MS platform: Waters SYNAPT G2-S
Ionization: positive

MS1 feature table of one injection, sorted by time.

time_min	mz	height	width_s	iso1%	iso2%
10.24	428.029	2.5e2	1	-	-
10.24	171.147	2.2e2	6	-	-
10.24	126.970	2.2e2	2	-	-
10.28	396.541	2.7e2	4	-	-
10.29	131.929	2.5e2	6	-	-
10.30	410.020	2.6e2	1	-	-
10.31	115.956	2.5e2	6	-	-
10.31	279.086	2.3e2	2	-	-
10.33	142.964	2.4e2	2	-	-
10.34	412.016	2.4e2	3	-	-
10.35	411.519	2.4e2	1	-	-
10.35	410.022	2.1e2	1	-	-
10.37	115.956	2.8e2	3	-	-
10.37	821.021	2.2e2	1	-	-
10.38	437.472	3.1e2	2	-	-
10.39	396.539	3.0e2	4	-	-
10.39	136.060	2.1e2	2	-	-
10.40	98.961	2.2e2	3	-	-
10.46	339.257	3.3e2	6	-	-
10.47	1069.520	3.7e2	4	104	-
10.47	622.219	3.0e2	3	-	-
10.47	1083.663	2.8e2	4	-	-
10.47	557.252	2.4e2	4	-	-
10.49	500.210	4.6e2	5	39	-
10.49	250.608	4.0e2	6	-	-
10.49	185.130	3.6e2	7	-	-
10.49	153.069	3.5e2	5	-	-
10.49	225.162	3.4e2	4	-	-
10.49	519.292	3.2e2	4	-	-
10.49	253.191	2.9e2	4	-	-
10.49	129.068	2.8e2	4	-	-
10.49	554.747	2.6e2	6	-	-
10.49	1102.526	2.6e2	6	-	-
10.49	115.053	2.4e2	7	-	-
10.49	193.099	2.3e2	5	-	-
10.49	227.177	2.3e2	5	-	-
10.50	165.067	5.0e2	4	-	-
10.50	169.100	3.7e2	8	-	-
10.50	223.146	3.5e2	7	-	-
10.50	1040.589	3.3e2	5	55	74
10.50	143.084	3.2e2	5	-	-
10.50	194.105	2.9e2	3	-	-
10.50	1049.109	2.9e2	6	-	-
10.50	395.248	2.8e2	3	-	-
10.50	142.076	2.8e2	6	-	-
10.50	1051.088	2.4e2	3	104	-
10.51	811.884	4.2e2	4	-	-
10.51	540.280	4.0e2	8	-	-
10.51	171.115	3.6e2	5	-	-
10.51	1051.050	3.6e2	3	46	-
10.51	573.218	2.9e2	6	-	-
10.51	562.223	2.4e2	4	-	-
10.51	1058.125	2.3e2	4	-	-
10.51	623.221	2.1e2	6	-	-
10.51	157.099	4.6e2	5	-	-
10.51	152.060	4.4e2	4	-	-
10.51	208.063	3.7e2	6	-	-
10.51	263.178	2.6e2	3	-	-
10.51	354.168	2.3e2	1	-	-
10.51	1137.498	2.3e2	5	-	-
10.51	420.214	2.3e2	3	-	-
10.51	1084.484	4.0e2	3	-	-
10.51	1055.541	3.3e2	4	-	-
10.51	1070.586	3.3e2	2	-	-
10.51	801.425	2.7e2	1	-	-
10.51	145.100	2.2e2	5	-	-
10.51	1057.610	2.2e2	4	-	-
10.52	1085.504	4.5e2	1	43	-
10.52	178.076	4.1e2	6	-	-
10.52	211.146	3.7e2	7	-	-
10.52	197.130	3.7e2	4	-	-
10.52	213.162	2.9e2	5	-	-
10.52	1040.084	2.6e2	5	-	-
10.52	1076.546	2.1e2	2	-	-
10.52	552.197	5.1e2	7	-	-
10.52	1070.538	4.1e2	5	41	38
10.52	279.090	4.1e2	4	-	-
10.52	1051.605	4.0e2	1	-	-
10.52	605.181	3.0e2	7	-	-
10.52	195.115	2.9e2	6	-	-
10.52	607.244	4.5e2	2	-	-
10.52	199.146	4.5e2	9	-	-
10.52	803.897	4.1e2	3	58	-
10.52	521.268	3.7e2	1	-	-
10.52	1084.496	3.6e2	3	-	-
10.52	1051.578	3.6e2	2	81	-
10.52	535.267	3.6e2	1	-	-
10.52	126.021	3.0e2	2	-	-
10.52	159.115	3.0e2	5	-	-
10.52	1104.525	2.3e2	4	-	-
10.52	184.119	2.1e2	5	-	-
10.53	237.161	3.7e2	6	-	-
10.53	194.107	2.9e2	8	-	-
10.53	293.223	3.3e2	6	-	-
10.53	1087.559	3.1e2	2	-	-
10.53	1082.670	2.9e2	2	-	-
10.53	574.209	2.8e2	8	-	-
10.53	518.223	2.6e2	11	-	-
10.53	295.202	2.7e2	10	-	-
10.54	557.241	3.1e2	6	-	-
10.54	1034.574	4.2e2	1	-	-
10.54	1041.089	2.8e2	1	-	-
10.54	803.906	2.6e2	2	-	-
10.54	558.230	2.4e2	4	-	-
10.54	506.228	2.2e2	3	-	-
10.54	414.265	2.1e2	10	-	-
10.54	1137.488	2.1e2	1	-	-
10.54	165.069	3.5e2	7	-	-
10.54	812.378	2.9e2	1	66	-
10.54	1051.063	2.8e2	2	-	-
10.54	181.100	2.3e2	2	-	-
10.54	104.008	2.2e2	2	-	-
10.55	1055.554	4.1e2	2	-	-
10.55	554.740	2.4e2	4	-	-
10.55	1070.028	2.3e2	1	-	-
10.55	141.069	4.3e2	3	-	-
10.55	250.609	3.8e2	6	32	-
10.55	622.211	3.6e2	2	-	-
10.55	607.239	3.1e2	5	-	-
10.55	1092.566	2.2e2	2	-	-
10.55	1054.568	4.0e2	5	-	-
10.55	483.273	3.8e2	4	-	-
10.55	612.197	2.4e2	6	-	-
10.56	627.161	2.5e2	3	-	-
10.56	1083.668	2.4e2	4	-	-
10.56	395.252	4.1e2	7	-	-
10.56	1049.594	2.7e2	5	-	-
10.56	181.098	2.2e2	5	-	-
10.57	576.229	3.3e2	13	-	-
10.57	500.210	2.8e2	2	-	-
10.57	515.172	4.0e2	5	-	-
10.57	571.216	3.7e2	4	-	-
10.57	516.177	3.1e2	1	-	-
10.57	1091.502	2.8e2	4	-	-
10.57	1055.569	2.7e2	2	-	-
10.57	500.200	2.6e2	2	-	-
10.57	553.196	2.6e2	1	-	-
10.57	811.874	3.3e2	3	-	-
10.57	524.237	3.0e2	10	-	-
10.57	1082.659	2.6e2	4	-	-
10.57	561.262	2.5e2	6	-	-
10.58	510.235	3.7e2	5	-	-
10.58	352.154	2.3e2	5	-	-
10.61	572.209	3.0e2	3	-	-
10.63	518.287	3.8e2	6	-	-
10.63	210.136	2.5e2	4	-	-
10.63	437.471	2.8e2	8	-	-
10.63	126.970	2.3e2	3	-	-
10.63	623.211	2.1e2	5	-	-
10.64	572.214	3.4e2	1	-	-
10.64	500.277	2.2e2	1	-	-
10.65	534.190	2.4e2	6	-	-
10.65	411.520	2.4e2	3	-	-
10.65	502.258	2.2e2	2	-	-
10.65	115.957	2.6e2	2	-	-
10.65	821.030	2.2e2	2	-	-
10.67	500.283	3.5e2	2	-	-
10.67	428.031	2.2e2	1	-	-
10.68	570.217	3.7e2	2	-	-
10.68	533.188	4.0e2	2	-	-
10.68	338.256	2.1e2	2	-	-
10.69	464.256	3.9e2	3	47	-
10.69	279.087	2.6e2	2	-	-
10.69	437.467	2.3e2	3	-	-
10.69	396.538	4.6e2	4	46	-
10.72	131.929	2.6e2	4	-	-
10.73	464.271	3.4e2	3	-	-
10.73	410.019	2.7e2	4	-	-
10.73	437.472	3.4e2	3	-	-
10.73	104.008	2.2e2	1	-	-
10.74	279.090	3.8e2	2	-	-
10.76	560.261	2.2e2	2	-	-
10.76	113.963	3.4e2	4	-	-
10.76	517.294	2.9e2	4	-	-
10.77	411.516	4.1e2	3	-	-
10.77	555.245	3.2e2	2	-	-
10.77	97.967	2.6e2	1	-	-
10.77	98.960	2.5e2	1	-	-
10.80	464.259	3.0e2	1	-	-
10.80	171.148	2.4e2	2	-	-
10.81	396.536	3.3e2	1	-	-
10.83	498.278	2.5e2	2	-	-
10.83	821.024	2.2e2	1	-	-
10.84	341.087	2.2e2	1	-	-
10.84	337.248	3.5e2	1	-	-
10.85	97.969	2.5e2	2	-	-
10.87	396.542	2.3e2	3	-	-
10.88	104.008	3.4e2	1	-	-
10.89	430.290	3.3e2	3	-	-
10.89	437.974	3.2e2	1	-	-
10.90	554.237	2.8e2	4	-	-
10.91	455.558	2.9e2	3	-	-
10.95	98.961	3.8e2	3	-	-
10.96	115.956	2.5e2	3	-	-
10.97	105.033	2.2e2	2	-	-
10.97	214.915	2.1e2	7	-	-
10.98	125.985	4.5e2	2	-	-
10.98	133.927	2.2e2	2	-	-
10.98	269.098	2.4e2	1	-	-
10.98	396.538	4.8e2	5	-	-
10.98	131.929	3.3e2	1	-	-
10.99	394.000	2.9e2	2	-	-
10.99	410.020	2.5e2	5	-	-
10.99	136.061	3.3e2	5	-	-
10.99	126.971	3.2e2	2	-	-
10.99	463.268	2.5e2	1	-	-
11.00	821.024	2.6e2	4	-	-
11.00	102.013	2.1e2	2	-	-
11.01	141.957	2.7e2	1	-	-
11.01	445.572	2.7e2	1	-	-
11.01	459.588	2.5e2	5	-	-
11.01	412.011	2.4e2	3	-	-
11.02	431.555	2.3e2	1	-	-
11.02	125.986	2.4e2	2	-	-
11.03	428.034	3.1e2	2	-	-
11.03	463.264	3.2e2	1	-	-
11.03	341.090	2.2e2	1	-	-
11.04	113.963	4.8e2	4	-	-
11.04	410.018	4.0e2	3	-	-
11.04	131.930	2.5e2	1	-	-
11.06	261.105	2.6e2	2	-	-
11.06	412.009	2.9e2	1	-	-
11.07	279.090	3.2e2	1	-	-
11.07	428.027	2.5e2	2	-	-
11.07	126.971	2.3e2	2	-	-
11.08	97.968	4.0e2	4	-	-
11.08	412.016	3.0e2	2	-	-
11.09	136.060	2.9e2	9	-	-
11.09	102.013	2.2e2	7	-	-
11.09	214.914	2.9e2	3	-	-
11.09	394.000	2.8e2	1	-	-
11.09	402.012	3.3e2	1	-	-
11.09	171.148	2.2e2	4	-	-
11.10	125.985	2.9e2	2	-	-
11.10	139.987	2.6e2	1	-	-
11.10	98.961	3.2e2	2	-	-
11.11	411.521	3.2e2	1	-	-
11.11	105.033	2.1e2	1	-	-
11.11	397.038	3.2e2	1	-	-
11.12	821.028	2.3e2	6	-	-
11.13	431.557	2.2e2	3	-	-
11.14	104.008	2.6e2	3	-	-
11.16	115.957	3.4e2	3	-	-
11.20	410.024	3.7e2	1	-	-
11.21	437.466	2.3e2	1	-	-
11.21	171.148	2.2e2	3	-	-
11.22	279.090	4.1e2	1	-	-
11.23	126.970	2.4e2	2	-	-
11.23	821.027	2.3e2	4	-	-
11.23	235.167	2.2e2	1	-	-
11.24	411.519	3.2e2	1	-	-
11.24	104.008	2.4e2	2	-	-
11.24	462.261	2.2e2	2	39	-
11.24	480.274	4.1e2	1	-	-
11.25	455.560	2.6e2	1	-	-
11.25	136.062	2.4e2	4	-	-
11.26	498.282	2.7e2	1	-	-
11.26	97.968	3.4e2	4	-	-
11.26	194.115	2.7e2	2	-	-
11.26	515.309	2.2e2	5	-	-
11.27	411.518	2.3e2	1	-	-
11.27	437.471	3.0e2	5	-	-
11.27	125.986	2.6e2	1	-	-
11.28	113.963	4.2e2	3	-	-
11.29	411.515	3.2e2	1	-	-
11.30	428.033	2.2e2	2	-	-
11.31	131.929	2.7e2	4	-	-
11.31	115.957	2.5e2	3	-	-
11.31	141.957	2.5e2	4	-	-
11.32	337.250	2.4e2	1	-	-
11.33	506.321	3.2e2	1	-	-
11.33	97.968	3.1e2	1	-	-
11.34	412.280	3.6e2	4	35	-
11.34	561.279	5.0e2	4	-	-
11.35	394.269	3.4e2	4	-	-
11.35	437.468	2.7e2	4	-	-
11.36	394.273	2.2e2	4	-	-
11.38	411.521	2.2e2	4	-	-
11.39	524.343	2.3e2	3	-	-
11.39	821.035	2.2e2	3	-	-
11.39	104.008	3.1e2	3	-	-
11.39	402.011	2.2e2	2	-	-
11.40	437.473	3.2e2	1	56	-
11.42	396.537	4.2e2	4	-	-
11.42	410.019	2.4e2	3	-	-
11.43	411.516	3.1e2	4	-	-
11.43	98.960	2.4e2	3	-	-
11.43	136.060	2.9e2	1	-	-
11.44	97.964	2.2e2	1	-	-
11.48	115.956	2.6e2	4	-	-
11.48	396.543	2.3e2	2	-	-
11.48	437.474	3.7e2	3	-	-
11.49	412.016	3.2e2	1	-	-
11.50	115.956	3.2e2	1	-	-
11.50	396.543	2.6e2	2	-	-
11.50	445.573	2.1e2	2	-	-
11.52	115.956	3.3e2	3	-	-
11.52	411.518	2.8e2	2	-	-
11.52	428.032	2.3e2	2	-	-
11.53	437.469	2.8e2	4	47	-
11.55	455.560	2.2e2	2	-	-
11.55	412.016	2.1e2	1	-	-
11.55	821.020	3.1e2	2	-	-
11.56	396.538	4.6e2	7	41	-
11.60	411.519	2.8e2	5	-	-
11.61	410.017	2.2e2	1	-	-
11.62	279.089	3.4e2	4	-	-
11.62	126.971	2.2e2	3	-	-
11.62	411.514	2.1e2	2	-	-
11.63	137.986	4.5e2	5	-	-
11.63	437.973	2.1e2	1	-	-
11.65	171.147	2.7e2	1	-	-
11.66	445.026	2.6e2	1	-	-
11.66	125.985	2.4e2	1	-	-
11.68	98.961	2.9e2	2	-	-
11.69	412.016	3.2e2	1	-	-
11.69	428.465	2.1e2	1	-	-
11.69	214.916	2.2e2	2	-	-
11.70	279.091	3.9e2	3	-	-
11.70	141.958	2.5e2	1	-	-
11.70	402.009	2.4e2	1	-	-
11.71	125.985	4.9e2	1	-	-
11.71	133.926	2.2e2	1	-	-
11.73	98.961	2.4e2	4	-	-
11.75	397.041	2.7e2	1	-	-
11.75	126.970	2.7e2	2	-	-
11.77	396.538	3.9e2	4	-	-
11.77	412.014	2.5e2	2	-	-
11.79	410.020	4.9e2	1	-	-
11.79	171.148	3.2e2	3	-	-
11.82	411.516	4.1e2	2	-	-
11.82	455.560	2.3e2	3	-	-
11.83	115.956	3.1e2	1	-	-
11.84	104.008	2.5e2	5	-	-
11.85	97.968	3.1e2	3	-	-
11.85	136.062	2.1e2	2	-	-
11.86	125.985	2.3e2	1	-	-
11.86	131.929	3.3e2	3	-	-
11.86	411.517	3.2e2	4	-	-
11.86	428.029	2.2e2	1	-	-
11.88	412.012	2.2e2	2	-	-
11.91	98.961	2.5e2	1	-	-
11.92	411.518	3.4e2	1	-	-
11.92	136.061	3.2e2	2	-	-
11.93	131.929	2.9e2	1	-	-
11.94	437.471	4.7e2	1	-	-
11.94	113.963	4.4e2	12	-	-
11.94	402.008	2.9e2	1	-	-
11.94	410.020	2.6e2	3	-	-
11.94	115.956	3.9e2	3	-	-
11.97	459.595	2.5e2	1	-	-
11.98	445.578	2.9e2	2	-	-
11.98	396.542	3.1e2	4	-	-
12.00	104.008	2.4e2	3	-	-
12.01	410.017	3.1e2	3	-	-
12.04	126.971	3.1e2	3	-	-
12.04	141.957	2.5e2	4	-	-
12.05	396.538	5.0e2	5	49	-
12.05	428.034	2.7e2	4	-	-
12.05	411.517	3.4e2	4	68	-
12.05	410.022	2.2e2	4	-	-
12.06	437.471	3.8e2	4	56	-
12.06	125.985	2.6e2	3	-	-
12.07	396.541	5.1e2	1	-	-
12.09	136.061	2.4e2	2	-	-
12.09	126.970	2.4e2	1	-	-
12.11	171.147	2.2e2	2	-	-
12.11	279.093	2.9e2	5	-	-
12.11	411.519	2.5e2	7	-	-
12.11	428.031	2.2e2	2	-	-
12.16	511.276	2.8e2	8	-	-
12.19	235.145	4.4e2	8	-	-
12.19	182.105	3.7e2	6	-	-
12.19	370.232	3.5e2	8	-	-
12.19	309.218	3.5e2	6	-	-
12.19	180.090	3.4e2	9	-	-
12.19	119.085	3.1e2	9	-	-
12.19	304.189	3.0e2	6	-	-
12.19	744.391	2.9e2	7	139	-
12.19	526.248	2.6e2	8	-	-
12.19	281.186	2.5e2	8	-	-
12.19	486.786	2.5e2	7	-	-
12.19	412.248	2.3e2	6	-	-
12.19	175.109	2.3e2	6	-	-
12.23	355.259	5.1e2	6	31	-
12.23	309.255	4.9e2	8	-	-
12.23	229.157	4.7e2	6	-	-
12.23	263.177	4.6e2	8	-	-
12.23	131.084	4.6e2	8	-	-
12.23	207.114	4.2e2	7	-	-
12.23	168.079	4.0e2	8	-	-
12.23	239.177	3.9e2	7	-	-
12.23	277.191	3.9e2	9	-	-
12.23	166.076	3.7e2	6	-	-
12.23	249.161	3.4e2	8	-	-
12.23	145.064	3.4e2	4	-	-
12.23	192.090	3.3e2	9	-	-
12.23	158.080	3.2e2	6	-	-
12.23	221.130	3.2e2	6	-	-
12.23	483.338	3.1e2	6	-	-
